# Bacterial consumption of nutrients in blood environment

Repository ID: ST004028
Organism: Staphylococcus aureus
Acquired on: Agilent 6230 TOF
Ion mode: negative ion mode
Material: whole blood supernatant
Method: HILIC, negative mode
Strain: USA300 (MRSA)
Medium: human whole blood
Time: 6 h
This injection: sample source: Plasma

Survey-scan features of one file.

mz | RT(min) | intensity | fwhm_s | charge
375.120 | 5.37 | 1.4e4 | 7 | -
138.859 | 5.37 | 1.2e4 | 13 | -
153.973 | 5.37 | 1.2e4 | 43 | -
1021.595 | 5.37 | 1.1e4 | 7 | -
176.842 | 5.37 | 1.1e4 | 34 | -
665.214 | 5.37 | 1.1e4 | 11 | -
149.043 | 5.37 | 9.3e3 | 7 | -
1038.007 | 5.37 | 9.3e3 | 19 | -
266.931 | 5.37 | 7.3e3 | 26 | -
566.343 | 5.37 | 6.3e3 | 11 | -
801.564 | 5.37 | 6.1e3 | 30 | -
224.950 | 5.38 | 3.1e4 | 51 | -
178.942 | 5.38 | 2.3e4 | 107 | -
779.206 | 5.38 | 2.0e4 | 10 | 1
677.543 | 5.38 | 1.9e4 | 18 | 1
202.969 | 5.38 | 1.6e4 | 9 | -
384.108 | 5.38 | 9.4e3 | 7 | -
847.194 | 5.38 | 9.4e3 | 8 | -
306.920 | 5.38 | 8.9e3 | 16 | -
379.165 | 5.38 | 8.8e3 | 10 | -
371.991 | 5.38 | 8.8e3 | 4 | -
172.953 | 5.38 | 8.2e3 | 10 | -
1053.625 | 5.38 | 7.4e3 | 14 | 1
757.418 | 5.38 | 7.1e3 | 8 | -
72.009 | 5.38 | 6.4e3 | 4 | -
369.095 | 5.38 | 6.2e3 | 9 | -
104.034 | 5.40 | 3.2e4 | 6 | -
206.959 | 5.40 | 3.0e4 | 8 | -
65.999 | 5.40 | 1.8e4 | 9 | -
240.010 | 5.40 | 1.8e4 | 7 | -
176.087 | 5.40 | 1.5e4 | 7 | -
126.055 | 5.40 | 1.2e4 | 8 | -
225.063 | 5.40 | 1.2e4 | 7 | -
561.392 | 5.40 | 1.0e4 | 8 | -
238.931 | 5.40 | 9.5e3 | 9 | -
301.986 | 5.40 | 9.5e3 | 4 | -
515.387 | 5.40 | 9.2e3 | 8 | -
210.882 | 5.40 | 7.5e3 | 7 | -
201.118 | 5.40 | 6.8e3 | 5 | -
883.545 | 5.40 | 6.8e3 | 15 | -
172.023 | 5.42 | 3.3e4 | 4 | -
403.262 | 5.42 | 3.1e4 | 18 | 1
229.120 | 5.42 | 2.6e4 | 10 | -
136.983 | 5.42 | 2.4e4 | 5 | -
86.987 | 5.42 | 2.3e4 | 7 | -
560.275 | 5.42 | 2.2e4 | 6 | -
177.065 | 5.42 | 2.2e4 | 9 | -
201.050 | 5.42 | 1.9e4 | 6 | -
250.128 | 5.42 | 1.8e4 | 7 | -
217.115 | 5.42 | 1.5e4 | 5 | -
330.123 | 5.42 | 1.3e4 | 7 | -
576.400 | 5.42 | 1.3e4 | 5 | -
262.059 | 5.42 | 1.3e4 | 9 | -
240.090 | 5.42 | 1.2e4 | 7 | -
374.085 | 5.42 | 1.1e4 | 6 | -
831.457 | 5.42 | 1.1e4 | 5 | -
220.072 | 5.42 | 1.1e4 | 4 | -
940.629 | 5.42 | 1.0e4 | 23 | -
816.547 | 5.42 | 1.0e4 | 16 | -
442.894 | 5.42 | 9.9e3 | 100 | -
609.556 | 5.42 | 9.2e3 | 7 | -
374.906 | 5.42 | 9.0e3 | 23 | -
493.230 | 5.42 | 8.9e3 | 4 | -
619.409 | 5.42 | 8.8e3 | 7 | -
643.413 | 5.42 | 8.8e3 | 15 | -
187.032 | 5.42 | 8.5e3 | 5 | -
363.171 | 5.42 | 7.2e3 | 4 | -
99.973 | 5.42 | 6.8e3 | 11 | -
100.904 | 5.42 | 6.5e3 | 4 | -
562.394 | 5.42 | 6.3e3 | 11 | -
967.571 | 5.42 | 6.1e3 | 4 | -
158.056 | 5.43 | 2.4e4 | 6 | -
162.076 | 5.43 | 2.3e4 | 4 | -
314.169 | 5.43 | 1.7e4 | 5 | -
412.126 | 5.43 | 1.2e4 | 7 | -
344.137 | 5.43 | 1.1e4 | 4 | -
250.964 | 5.43 | 8.1e3 | 43 | -
98.906 | 5.43 | 7.7e3 | 6 | -
399.150 | 5.43 | 6.8e3 | 6 | -
109.051 | 5.45 | 1.3e4 | 5 | -
182.985 | 5.45 | 7.7e3 | 59 | -
658.988 | 5.45 | 6.2e3 | 4 | -
231.944 | 5.47 | 1.4e4 | 6 | -
157.871 | 5.47 | 6.6e3 | 11 | -
155.873 | 5.48 | 1.0e4 | 10 | -
1065.920 | 5.52 | 1.3e4 | 12 | -
57.976 | 5.52 | 9.0e3 | 33 | -
84.009 | 5.52 | 8.0e3 | 30 | -
691.379 | 5.55 | 6.7e3 | 5 | -
240.086 | 5.55 | 6.6e3 | 58 | -
339.230 | 5.57 | 1.9e4 | 60 | 1
133.922 | 5.58 | 7.9e3 | 72 | -
951.506 | 5.58 | 6.0e3 | 45 | -
772.322 | 5.58 | 6.0e3 | 15 | -
704.335 | 5.60 | 6.1e3 | 15 | -
1042.147 | 5.62 | 7.9e3 | 19 | -
1167.292 | 5.63 | 9.1e3 | 77 | -
794.864 | 5.65 | 5.9e3 | 86 | -
1038.008 | 5.67 | 7.1e3 | 17 | -
1110.134 | 5.70 | 6.8e3 | 78 | -
758.865 | 5.72 | 3.3e4 | 85 | -
1065.898 | 5.72 | 1.3e4 | 7 | -
974.158 | 5.72 | 6.2e3 | 42 | -
1019.489 | 5.73 | 6.6e3 | 76 | -
1087.485 | 5.75 | 7.3e3 | 24 | -
198.016 | 5.75 | 5.9e3 | 10 | -
564.331 | 5.78 | 6.6e3 | 17 | -
711.872 | 5.80 | 8.9e3 | 73 | -
220.938 | 5.80 | 5.9e3 | 14 | -
744.291 | 5.82 | 1.3e4 | 17 | -
948.251 | 5.83 | 1.0e4 | 17 | 1
1084.223 | 5.83 | 9.1e3 | 18 | 1
540.329 | 5.85 | 2.0e4 | 13 | 1
608.317 | 5.85 | 1.6e4 | 16 | 1
676.304 | 5.85 | 1.5e4 | 15 | 1
997.825 | 5.85 | 9.8e3 | 83 | -
218.950 | 5.87 | 2.1e4 | 16 | 1
812.278 | 5.87 | 1.3e4 | 15 | 1
880.266 | 5.87 | 1.1e4 | 16 | 1
1152.210 | 5.87 | 1.0e4 | 13 | -
1016.236 | 5.90 | 9.8e3 | 19 | 1
759.368 | 5.92 | 1.2e4 | 83 | -
1037.996 | 5.95 | 7.1e3 | 17 | -
963.330 | 5.97 | 9.6e3 | 82 | -
212.963 | 5.97 | 6.7e3 | 17 | -
997.321 | 5.98 | 1.1e4 | 81 | -
1065.309 | 6.02 | 1.1e4 | 79 | -
657.387 | 6.03 | 1.1e4 | 84 | -
568.362 | 6.03 | 7.6e3 | 13 | -
636.348 | 6.03 | 5.9e3 | 12 | -
1087.474 | 6.05 | 6.4e3 | 59 | -
861.349 | 6.07 | 1.1e4 | 80 | -
725.375 | 6.08 | 1.2e4 | 81 | -
895.343 | 6.08 | 1.0e4 | 83 | -
1099.305 | 6.08 | 9.8e3 | 77 | -
963.830 | 6.08 | 6.7e3 | 79 | -
726.877 | 6.08 | 6.5e3 | 83 | -
1133.800 | 6.10 | 8.7e3 | 81 | -
623.411 | 6.12 | 7.8e3 | 76 | -
1065.902 | 6.13 | 1.7e4 | 16 | -
1022.118 | 6.15 | 6.9e3 | 5 | -
929.335 | 6.17 | 1.1e4 | 81 | -
725.874 | 6.20 | 1.7e4 | 87 | -
181.976 | 6.20 | 1.4e4 | 149 | -
453.925 | 6.20 | 1.4e4 | 101 | -
385.937 | 6.23 | 1.5e4 | 129 | -
564.330 | 6.23 | 7.5e3 | 13 | -
745.866 | 6.25 | 8.1e3 | 82 | -
540.329 | 6.28 | 2.2e4 | 14 | 1
218.949 | 6.30 | 2.2e4 | 19 | -
608.317 | 6.30 | 2.0e4 | 13 | 1
676.304 | 6.30 | 1.6e4 | 13 | 1
812.280 | 6.30 | 1.3e4 | 14 | 1
880.266 | 6.30 | 1.2e4 | 14 | 1
1152.210 | 6.30 | 1.2e4 | 14 | 1
1016.237 | 6.30 | 9.3e3 | 15 | 1
1084.224 | 6.30 | 9.2e3 | 18 | -
301.063 | 6.30 | 7.8e3 | 80 | -
386.939 | 6.30 | 6.5e3 | 71 | -
145.974 | 6.30 | 6.3e3 | 21 | -
744.291 | 6.31 | 1.5e4 | 13 | 1
948.253 | 6.31 | 1.2e4 | 13 | -
134.865 | 6.31 | 7.1e3 | 17 | -
212.964 | 6.31 | 6.8e3 | 14 | -
895.844 | 6.35 | 6.5e3 | 82 | -
713.472 | 6.36 | 1.5e4 | 16 | 1
170.943 | 6.36 | 7.7e3 | 84 | -
578.868 | 6.38 | 1.3e4 | 109 | -
1051.809 | 6.40 | 8.6e3 | 80 | -
791.488 | 6.41 | 2.5e4 | 16 | 1
861.850 | 6.41 | 1.3e4 | 88 | -
787.846 | 6.41 | 9.7e3 | 87 | -
827.856 | 6.41 | 6.0e3 | 73 | -
657.887 | 6.43 | 1.9e4 | 91 | -
793.362 | 6.43 | 1.2e4 | 83 | -
590.901 | 6.43 | 8.8e3 | 89 | -
715.472 | 6.43 | 6.8e3 | 19 | -
691.381 | 6.45 | 1.0e4 | 81 | -
617.876 | 6.45 | 6.8e3 | 89 | -
1065.920 | 6.46 | 2.4e4 | 53 | -
827.356 | 6.46 | 1.1e4 | 83 | -
1133.296 | 6.46 | 9.8e3 | 81 | -
1021.634 | 6.46 | 9.5e3 | 12 | -
855.833 | 6.46 | 8.8e3 | 86 | 2
1059.796 | 6.46 | 8.6e3 | 87 | -
1167.793 | 6.46 | 6.5e3 | 80 | -
1119.786 | 6.48 | 9.0e3 | 83 | -
915.833 | 6.48 | 8.3e3 | 82 | -
847.846 | 6.48 | 7.4e3 | 82 | 2
1155.464 | 6.48 | 6.9e3 | 74 | -
821.839 | 6.50 | 9.0e3 | 87 | -
881.840 | 6.50 | 7.8e3 | 84 | -
1153.791 | 6.50 | 7.5e3 | 80 | -
929.838 | 6.51 | 1.2e4 | 82 | -
1195.771 | 6.51 | 8.3e3 | 88 | -
1022.287 | 6.51 | 6.7e3 | 9 | -
136.986 | 6.51 | 6.3e3 | 25 | -
826.852 | 6.53 | 3.2e4 | 82 | -
1031.318 | 6.53 | 1.0e4 | 79 | -
957.815 | 6.53 | 1.0e4 | 85 | -
